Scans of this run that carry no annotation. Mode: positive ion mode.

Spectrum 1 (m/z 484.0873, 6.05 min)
mz = 410.1310,446.1037,447.1074,448.0999,449.1064,450.0994,482.0810
I(rel) = 2.51,26.53,5.65,21.87,4.77,8.16,100.00

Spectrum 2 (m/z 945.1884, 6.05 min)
mz = 134.0275,179.0614,194.1972,273.0810,301.2199,410.1275,411.1346,412.1265,446.1010,447.1042,448.1007,449.0992,450.0931,452.0945,466.3734,472.9725,480.0687,482.0795,483.0830,484.0771,485.0812,486.0717,487.0775,487.1794,488.0746,500.0954,830.2266,928.3011
I(rel) = 3.10,3.94,3.74,3.03,3.23,5.22,4.45,4.97,33.30,13.22,29.35,4.58,3.42,6.06,2.90,2.90,4.39,63.67,8.00,100.00,31.62,53.08,11.80,2.90,11.87,4.77,4.26,3.10

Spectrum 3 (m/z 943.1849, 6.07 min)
mz = 410.1248,412.1147,446.1020,447.1052,448.0981,449.1083,450.0956,482.0800,483.0812,484.0768,485.0790,486.0741,487.0784,488.0686
I(rel) = 2.32,2.42,11.40,2.63,12.35,2.34,2.53,83.84,14.86,100.00,15.52,39.48,8.88,5.16

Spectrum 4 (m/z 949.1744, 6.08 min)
mz = 331.1797,412.1243,413.1210,417.9213,446.1039,447.1078,448.0990,449.1011,450.0960,451.0966,465.9603,482.0785,483.0812,484.0766,485.0810,486.0734,487.0743,488.0684,489.0725,490.0733,490.2852,490.9728,492.0053,496.0889,499.0895,623.0241,665.8161,947.5997
I(rel) = 5.18,7.32,6.00,5.89,18.40,8.94,42.77,10.27,26.03,8.54,6.00,40.65,15.95,100.00,33.42,98.97,11.08,20.02,14.12,7.21,6.00,5.29,5.59,11.18,6.30,5.29,6.40,7.72

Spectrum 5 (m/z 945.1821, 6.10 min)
mz = 446.1035,447.1060,448.0998,449.1045,450.1000,482.0801,483.0824,484.0778,485.0798,486.0744,487.0795,488.0726
I(rel) = 10.55,4.03,6.49,2.45,4.97,58.35,16.10,100.00,20.24,45.43,10.36,6.43

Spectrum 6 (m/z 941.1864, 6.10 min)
mz = 140.8446,182.0618,200.1129,287.0620,290.8918,302.1703,375.3162,381.1997,400.0836,406.0772,410.1245,446.1042,447.1002,448.1009,448.1756,449.1024,450.0984,464.2264,468.1411,476.2578,482.0796,483.0848,484.0764,484.9412,485.0846,485.7567,486.0705,487.0810
I(rel) = 3.04,2.23,2.28,2.38,2.28,2.28,2.23,2.28,2.23,2.28,5.77,24.56,6.73,14.99,2.48,4.00,3.19,2.23,2.23,3.09,86.47,14.83,100.00,2.58,14.07,2.43,22.99,4.10

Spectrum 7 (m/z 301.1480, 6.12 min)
mz = 107.0860,119.0191,141.1612,162.9807,175.1597,179.1078,183.1172,184.0490,187.0827,192.1224,197.9704,217.9901,219.1317,221.0864,221.1500,223.1340,237.1744,239.1326,241.2314,245.0797,254.0684,283.2089,284.9280,285.2207,286.1702,288.1554,299.1630,299.2022
I(rel) = 52.30,59.10,60.27,55.70,64.81,57.97,56.84,55.70,55.70,53.43,52.30,54.57,52.30,55.70,88.66,61.37,62.54,84.12,54.57,84.12,52.30,57.97,54.57,100.00,82.96,53.43,56.84,80.69

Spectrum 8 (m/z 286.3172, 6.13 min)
mz = 91.0551,99.0240,122.9816,199.9354,209.1112,224.0318,225.0219,225.1204,239.1298,245.1451,252.0922,257.1409,258.1452,267.1243,268.2086,275.1532,284.2330,284.2971,284.3280
I(rel) = 53.18,43.61,37.22,41.49,52.12,53.18,48.94,43.61,85.10,38.31,27.67,52.12,37.22,44.67,38.31,51.06,45.73,100.00,25.53

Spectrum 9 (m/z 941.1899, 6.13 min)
mz = 161.8444,192.0506,254.0050,378.1746,394.0672,396.9645,399.2240,410.1187,412.1181,414.0770,436.6718,446.1013,447.1054,448.0969,449.0984,450.0926,476.2670,477.2634,480.0708,482.0772,483.0848,484.0757,485.0789,486.0713,488.0739,609.1428,790.2944,791.5985
I(rel) = 3.81,4.09,3.38,3.67,3.24,3.24,3.59,4.72,4.65,3.59,3.10,21.98,11.84,26.29,8.39,6.48,7.12,3.31,3.31,100.00,23.25,87.45,28.39,20.94,4.44,3.17,3.59,3.31

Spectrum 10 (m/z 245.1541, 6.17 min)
mz = 89.0567,97.1002,103.0770,109.1053,110.1034,130.9687,135.0474,136.0669,146.0981,159.1587,162.9828,165.1650,166.1718,183.1757,184.1781,185.0083,185.1274,185.1924,195.0071,197.0972,201.1867,202.1873,203.1389,204.0022,204.0235,220.0957,221.1984,226.1842
I(rel) = 12.24,11.17,12.77,13.30,12.50,12.24,12.50,12.50,12.77,10.64,13.30,13.30,14.36,14.10,28.73,11.17,13.03,14.90,10.91,13.83,32.98,100.00,14.10,12.24,14.90,13.57,11.71,10.64

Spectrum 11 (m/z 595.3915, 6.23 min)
mz = 110.9596,119.0844,133.0638,165.0991,173.0774,190.0949,197.0169,203.0404,242.0020,243.1396,290.0406,299.0923,299.1612,301.1024,317.1130,336.1824,339.8855,341.1746,343.0889,350.6691,355.1594,427.9411,446.9969,456.8549,460.9777,571.1227,579.1317,592.4197
I(rel) = 72.69,85.41,70.89,90.88,78.15,80.01,72.69,72.69,87.27,74.55,67.29,83.61,80.01,72.69,67.29,67.29,83.61,100.00,65.43,78.15,70.89,74.55,80.01,67.29,96.34,70.89,67.29,74.55

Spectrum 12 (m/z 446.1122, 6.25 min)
mz = 103.0530,188.0806,191.0059,206.0833,210.9170,218.0095,243.9408,247.0279,269.1484,277.2240,312.1494,317.1448,319.1114,353.2079,358.9840,365.6743,367.8888,381.1299,408.1227,410.1262,411.1301,412.0376,412.1232,413.1270,414.1231,416.0700,431.2700,444.0880
I(rel) = 7.91,7.17,7.32,7.32,7.91,6.87,10.74,7.32,10.45,6.72,9.56,7.01,8.21,6.87,8.06,8.06,7.61,6.72,10.30,100.00,18.65,9.85,20.60,9.11,10.74,6.72,8.21,6.87

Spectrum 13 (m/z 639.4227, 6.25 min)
mz = 124.0722,169.1048,177.0297,194.9411,203.0942,217.0950,218.0667,219.0141,233.1096,243.1240,259.1249,275.1237,277.1378,313.1439,333.2039,335.2269,347.1410,373.0372,463.2879,494.9413,513.2794,514.3306,553.2899,557.2999,569.3214,601.0020,610.1704,636.4542
I(rel) = 50.61,54.42,83.54,49.36,80.98,69.63,45.55,50.61,45.55,72.14,49.36,55.67,54.42,59.51,100.00,59.51,62.01,56.95,49.36,46.83,46.83,46.83,48.08,56.95,60.73,55.67,50.61,75.92

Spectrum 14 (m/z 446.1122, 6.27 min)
mz = 119.0843,139.0505,159.1190,167.0277,169.0995,172.0732,190.0179,193.0062,201.0769,231.0024,297.0580,299.0715,320.2429,325.0762,331.1544,337.9580,342.3039,344.9306,371.1635,371.2249,392.6819,400.6611,406.1645,407.6589,410.1255,411.1275,412.1222,416.0698
I(rel) = 16.92,16.15,16.54,18.07,15.77,17.31,20.01,18.86,15.77,16.15,18.86,17.69,18.86,15.00,16.92,18.07,16.92,16.15,18.86,22.31,26.55,15.77,15.39,18.07,100.00,32.71,39.25,19.24

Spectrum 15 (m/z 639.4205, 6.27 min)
mz = 128.0631,134.0873,152.0689,154.9837,171.1060,197.1425,208.1110,213.0699,213.1106,249.2035,260.0740,283.9044,330.0470,333.2026,339.1188,339.1555,345.2449,363.2386,366.1386,375.1928,427.7926,489.1577,503.1483,509.0585,527.6631,534.1060,535.2150,553.2952
I(rel) = 36.24,29.53,31.54,44.29,24.84,39.60,24.84,28.20,29.53,28.20,28.86,28.86,26.86,100.00,27.53,32.22,30.89,28.20,31.54,27.53,33.56,32.22,26.17,24.84,26.86,25.51,36.92,28.20

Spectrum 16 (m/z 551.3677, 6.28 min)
mz = 125.0651,156.0758,171.0696,175.0044,183.0368,186.0878,193.0754,199.0950,200.1129,203.0119,203.9914,205.0445,205.9886,207.0500,211.0701,249.0747,295.1606,313.2156,331.1689,349.1089,353.2077,425.2196,426.1107,493.2666,519.2574,548.1382,549.0641,549.2915
I(rel) = 100.00,72.42,77.54,89.61,75.86,80.98,75.86,77.54,84.49,79.30,67.23,75.86,77.54,68.95,82.74,74.11,79.30,75.86,75.86,91.37,80.98,72.42,68.95,77.54,72.42,77.54,77.54,77.54

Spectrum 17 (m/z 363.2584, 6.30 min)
mz = 93.0659,135.0523,141.0454,155.0927,158.9608,182.9706,207.0966,208.1310,234.1497,237.0457,241.0769,246.8588,251.2182,261.0891,273.1464,274.8199,286.3017,300.1737,303.0599,315.1882,321.9046,324.0685,324.1079,341.9062,343.2249,347.1259,361.1693,361.2364
I(rel) = 32.42,45.40,36.14,35.19,44.46,40.77,45.40,37.05,36.14,37.05,46.32,34.26,38.91,50.95,37.05,33.35,38.91,36.14,37.96,24.09,33.35,35.19,40.77,34.26,33.35,49.09,44.46,100.00

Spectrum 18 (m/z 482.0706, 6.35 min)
mz = 75.9360,133.0865,155.0009,175.0123,193.0153,194.0193,224.0257,253.1364,267.0916,349.1694,358.8552,402.9824,404.9958,406.9939,417.1542,443.2798,444.0874,445.0850,447.0834,448.0173,448.0514,448.1142,450.0134,452.0064,478.9242,479.2380,480.0638,480.2299
I(rel) = 4.91,5.10,4.91,8.15,7.32,7.04,5.75,5.00,5.93,7.97,6.02,5.28,6.30,5.47,5.10,7.60,10.94,7.13,7.88,12.05,5.38,5.10,12.42,9.55,5.10,12.79,100.00,28.27

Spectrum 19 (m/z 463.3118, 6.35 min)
mz = 98.0578,167.0480,168.0734,177.0008,195.0142,208.0476,215.0818,226.1457,233.0666,236.0414,238.0380,259.0828,330.0827,333.0471,343.0255,369.0149,371.0086,373.0309,377.1957,424.1649,428.0425,428.0697,429.0608,429.1227,430.0606,431.0461,432.0704,434.0815
I(rel) = 45.63,57.93,46.51,82.50,44.74,44.74,54.41,50.00,46.51,44.74,58.78,46.51,49.15,64.05,72.83,68.46,100.00,45.63,78.95,46.51,50.89,53.52,45.63,48.26,69.31,71.94,57.93,63.19

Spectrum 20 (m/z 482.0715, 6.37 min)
mz = 134.9854,173.0774,177.0007,177.1129,197.0113,265.1183,276.2474,341.0264,359.2056,367.0264,369.0174,404.9868,406.9849,416.0279,444.0831,446.0770,448.0347,448.0989,449.1034,450.0107,452.0114,454.0556,476.4111,479.2318,479.2713,480.0654,480.1735,480.2194
I(rel) = 4.63,4.00,6.12,4.47,5.42,4.32,4.71,4.08,15.86,5.89,4.32,9.42,4.55,5.89,13.42,7.30,9.26,5.49,5.97,5.89,7.93,5.10,4.08,5.49,7.22,100.00,6.44,6.28

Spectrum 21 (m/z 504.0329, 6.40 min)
mz = 134.9554,139.0717,140.0734,155.0721,168.1125,171.0599,191.0758,205.1208,215.1027,237.1134,287.1701,349.1685,359.2081,381.1883,383.2246,391.2047,394.7713,403.0672,407.6874,421.2205,430.0889,466.0508,467.0545,468.0417,469.0445,470.0416,485.3475,502.0231
I(rel) = 14.10,13.29,13.29,15.95,12.50,12.23,13.56,25.27,13.29,15.16,18.88,27.93,19.15,18.88,19.41,12.23,15.95,13.04,12.50,18.09,13.56,100.00,27.12,54.25,14.89,26.07,19.68,23.13

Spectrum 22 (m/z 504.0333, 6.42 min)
mz = 114.9316,121.0974,195.0105,199.1174,215.0879,260.2055,349.1703,355.1891,359.2086,367.1807,381.2473,383.2147,427.2443,466.0463,467.0498,467.9860,468.0441,469.0503,470.0433,471.0453,472.0470,485.3470,486.3510,499.4364,501.2857,502.0262,502.1068,502.3771
I(rel) = 7.53,7.01,7.01,7.65,7.27,7.27,18.12,7.78,19.01,8.04,7.14,10.71,7.40,63.92,13.90,7.14,100.00,22.45,36.60,7.27,12.12,31.37,18.63,6.88,8.80,29.71,11.61,24.23

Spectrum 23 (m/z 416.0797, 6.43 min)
mz = 100.9965,131.0032,142.0660,175.1519,187.0093,208.0995,211.1539,213.0786,218.9050,266.0748,271.1519,272.1638,291.0887,317.0785,319.0828,329.1978,337.2374,349.1706,350.1679,351.1795,358.0342,367.1484,368.1721,374.0409,387.0075,397.3067,399.3156,414.1460
I(rel) = 55.91,58.06,58.06,50.54,45.17,41.94,50.54,55.91,41.94,53.76,51.61,100.00,47.31,43.02,53.76,45.17,47.31,43.02,48.39,41.94,44.09,51.61,47.31,44.09,67.72,41.94,58.06,55.91

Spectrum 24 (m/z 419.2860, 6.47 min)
mz = 73.9737,125.0987,129.9894,162.0955,198.0576,207.1105,227.0781,257.0762,269.7041,293.0629,293.1389,294.1435,312.9767,328.7075,332.2314,333.1669,333.2045,337.2404,354.0878,355.1880,357.2031,372.1617,376.1385,388.1131,391.1105,401.2834,416.7349,417.2647
I(rel) = 30.08,28.33,27.19,28.91,32.39,27.75,28.33,32.97,31.80,45.11,49.72,29.50,33.55,29.50,28.33,31.22,65.94,38.75,28.91,100.00,29.50,37.00,28.91,27.75,28.33,30.08,29.50,27.19

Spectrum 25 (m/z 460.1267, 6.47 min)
mz = 127.0316,159.0364,166.0853,177.0035,182.0863,198.0716,203.0888,209.0513,241.1237,276.2113,296.0748,315.1797,316.1890,335.3804,337.1476,366.1658,377.1902,390.1429,398.8313,414.4425,419.1110,426.0415,427.1337,428.0591,432.1077,441.3288,458.0638,458.3411
I(rel) = 35.57,39.43,43.26,50.00,36.55,49.05,40.38,41.36,43.26,56.74,36.55,47.12,39.43,49.05,42.31,42.31,46.14,43.26,40.38,49.05,46.14,55.76,41.36,60.60,37.50,100.00,36.55,39.43

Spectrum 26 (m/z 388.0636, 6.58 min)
mz = 97.9988,135.1124,145.0658,216.8690,228.1074,251.8652,252.1148,267.7394,274.9683,308.9085,312.9654,324.3157,350.0809,350.9518,351.0854,351.1152,351.9406,352.0782,353.0780,353.1606,354.0723,354.1664,355.1035,355.1569,356.1648,385.2957,386.1788,386.2899
I(rel) = 7.70,6.86,5.74,6.02,7.56,8.26,5.88,6.86,5.60,6.30,5.88,6.16,82.37,6.02,24.08,6.86,5.74,78.86,14.43,100.00,15.41,17.22,5.88,26.46,7.84,10.93,12.18,6.30

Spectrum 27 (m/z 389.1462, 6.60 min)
mz = 311.2568,317.1815,350.0814,351.0842,352.0787,353.0820,353.1609,354.0757,354.1626,355.1581,356.1634
I(rel) = 2.30,2.25,8.13,3.24,21.84,4.48,100.00,9.71,14.62,22.32,2.51

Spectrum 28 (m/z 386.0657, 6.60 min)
mz = 130.0822,145.0586,162.9705,177.1249,202.9948,221.0391,252.9720,258.8012,317.1873,342.1270,350.0826,350.9743,351.0879,351.9854,352.0777,353.0819,353.1603,354.0807,354.1711,356.4222,360.1385,363.1474,383.3163,386.0683
I(rel) = 5.13,4.75,3.61,3.71,3.61,3.42,4.37,3.71,4.18,5.42,52.49,3.80,7.13,4.09,40.60,6.18,100.00,5.13,3.71,2.47,3.33,4.85,3.99,3.99

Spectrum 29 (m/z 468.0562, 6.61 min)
mz = 105.0710,144.0894,201.0345,203.0203,213.0662,234.9880,236.0509,251.0439,284.1591,352.0825,353.0811,353.1624,354.0776,355.1602,358.8404,368.1671,385.2358,389.1398,390.1359,391.1344,392.1311,430.0706,431.0775,432.0692,433.0728,434.0594,466.0469,466.5324
I(rel) = 8.85,8.85,7.97,8.14,8.67,15.75,9.38,17.16,8.85,18.93,9.03,16.10,20.00,26.20,8.14,9.03,8.67,100.00,19.12,38.40,10.44,51.86,27.25,43.36,14.33,11.86,11.86,20.70

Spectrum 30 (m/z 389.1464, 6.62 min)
mz = 352.0795,353.1621,354.0742,354.1649,355.1594,356.1605
I(rel) = 5.34,100.00,2.26,24.49,34.93,4.73

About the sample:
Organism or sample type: Cyanobacteria
Acquired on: maXis
Preparation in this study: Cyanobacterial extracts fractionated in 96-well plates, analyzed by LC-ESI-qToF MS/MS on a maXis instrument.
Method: LC-ESI-qToF MS/MS, maXis
Study: Cyanobacteria
